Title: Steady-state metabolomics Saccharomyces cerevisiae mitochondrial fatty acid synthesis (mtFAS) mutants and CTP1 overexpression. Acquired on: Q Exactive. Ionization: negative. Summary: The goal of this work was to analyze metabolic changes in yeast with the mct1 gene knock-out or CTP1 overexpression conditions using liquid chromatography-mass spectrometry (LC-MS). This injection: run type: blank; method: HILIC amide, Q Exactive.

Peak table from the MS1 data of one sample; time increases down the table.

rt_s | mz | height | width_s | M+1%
926 | 236.870 | 3.9e6 | 3 | -
926 | 117.929 | 3.0e6 | 5 | -
932 | 234.872 | 1.0e7 | 4 | -
932 | 162.894 | 8.3e6 | 4 | -
932 | 236.870 | 6.2e6 | 4 | -
932 | 239.871 | 6.2e6 | 4 | -
932 | 242.872 | 6.0e6 | 4 | -
932 | 160.893 | 5.8e6 | 4 | -
932 | 117.929 | 4.7e6 | 1 | -
932 | 164.895 | 3.4e6 | 4 | -
932 | 161.894 | 3.2e6 | 4 | -
932 | 194.906 | 3.0e6 | 1 | -
932 | 154.948 | 2.7e6 | 1 | -
932 | 114.934 | 2.3e6 | 1 | -
932 | 159.894 | 5.3e6 | 4 | -
932 | 156.895 | 5.2e6 | 4 | -
932 | 159.939 | 3.0e6 | 4 | -
932 | 172.958 | 2.8e6 | 4 | -
932 | 114.949 | 2.4e6 | 4 | -
934 | 238.870 | 7.6e6 | 2 | -
934 | 99.926 | 7.5e6 | 2 | -
934 | 237.871 | 7.2e6 | 2 | -
934 | 234.872 | 6.8e6 | 2 | -
934 | 162.894 | 5.9e6 | 2 | -
934 | 236.870 | 4.3e6 | 2 | -
934 | 242.872 | 4.2e6 | 2 | -
934 | 239.871 | 4.2e6 | 2 | -
934 | 160.893 | 4.1e6 | 2 | -
934 | 159.894 | 3.9e6 | 2 | -
934 | 156.895 | 3.5e6 | 2 | -
934 | 117.929 | 2.9e6 | 2 | -
934 | 194.906 | 2.5e6 | 3 | -
934 | 164.895 | 2.4e6 | 2 | -
934 | 161.894 | 2.2e6 | 2 | -
936 | 99.926 | 4.5e6 | 1 | -
937 | 99.926 | 4.2e6 | 2 | -
938 | 237.871 | 9.7e6 | 2 | -
938 | 234.872 | 9.0e6 | 2 | -
938 | 162.894 | 7.9e6 | 2 | -
938 | 236.870 | 5.8e6 | 2 | -
938 | 239.871 | 5.8e6 | 2 | -
938 | 242.873 | 5.6e6 | 2 | -
938 | 160.893 | 5.4e6 | 2 | -
938 | 159.894 | 5.3e6 | 2 | -
938 | 156.895 | 4.8e6 | 2 | -
938 | 117.929 | 3.3e6 | 2 | 6
938 | 158.893 | 3.1e6 | 2 | -
938 | 164.895 | 2.9e6 | 2 | -
938 | 161.894 | 2.8e6 | 2 | -
938 | 194.906 | 7.5e6 | 2 | -
938 | 134.895 | 6.3e6 | 2 | -
939 | 75.009 | 2.4e6 | 2 | -
940 | 162.894 | 4.7e6 | 3 | -
940 | 134.895 | 4.5e6 | 3 | -
940 | 160.893 | 3.2e6 | 3 | -
940 | 159.894 | 3.0e6 | 3 | -
940 | 239.871 | 2.5e6 | 3 | -
941 | 194.906 | 5.9e6 | 3 | -
943 | 134.895 | 8.7e6 | 1 | -
943 | 240.871 | 6.8e6 | 1 | -
943 | 162.894 | 5.5e6 | 1 | -
943 | 238.870 | 4.8e6 | 1 | -
943 | 237.871 | 4.7e6 | 1 | -
943 | 234.872 | 4.2e6 | 1 | -
943 | 160.893 | 3.7e6 | 1 | -
943 | 159.894 | 3.5e6 | 2 | -
943 | 156.895 | 3.3e6 | 1 | -
943 | 239.871 | 2.8e6 | 1 | -
943 | 136.892 | 2.8e6 | 1 | -
943 | 242.873 | 2.5e6 | 1 | -
943 | 236.870 | 2.5e6 | 1 | -
943 | 161.894 | 2.2e6 | 1 | -
943 | 164.896 | 2.2e6 | 1 | -
944 | 75.009 | 2.1e6 | 2 | -
949 | 75.009 | 2.3e6 | 2 | 2
951 | 134.895 | 9.4e6 | 1 | 1
951 | 240.871 | 4.5e6 | 6 | -
951 | 238.870 | 3.1e6 | 6 | -
951 | 237.871 | 3.0e6 | 6 | -
951 | 236.953 | 2.9e6 | 1 | -
951 | 234.872 | 2.7e6 | 6 | -
951 | 195.906 | 2.4e6 | 1 | 8
956 | 236.953 | 2.4e6 | 4 | -
961 | 134.895 | 9.6e6 | 3 | 1
961 | 236.953 | 3.6e6 | 3 | -
961 | 238.870 | 3.2e6 | 6 | -
961 | 195.906 | 3.2e6 | 2 | 9
961 | 272.883 | 3.0e6 | 2 | -
961 | 234.872 | 3.0e6 | 6 | -
961 | 160.893 | 2.7e6 | 6 | -
970 | 134.895 | 7.6e6 | 2 | 1
970 | 236.953 | 2.9e6 | 2 | -
970 | 195.906 | 2.3e6 | 2 | -
970 | 272.883 | 2.2e6 | 2 | -
972 | 75.009 | 2.5e6 | 4 | 2
976 | 134.895 | 9.3e6 | 1 | -
976 | 236.953 | 3.8e6 | 1 | -
976 | 195.906 | 3.1e6 | 1 | 8
976 | 272.883 | 2.9e6 | 1 | -
976 | 136.892 | 2.7e6 | 1 | -
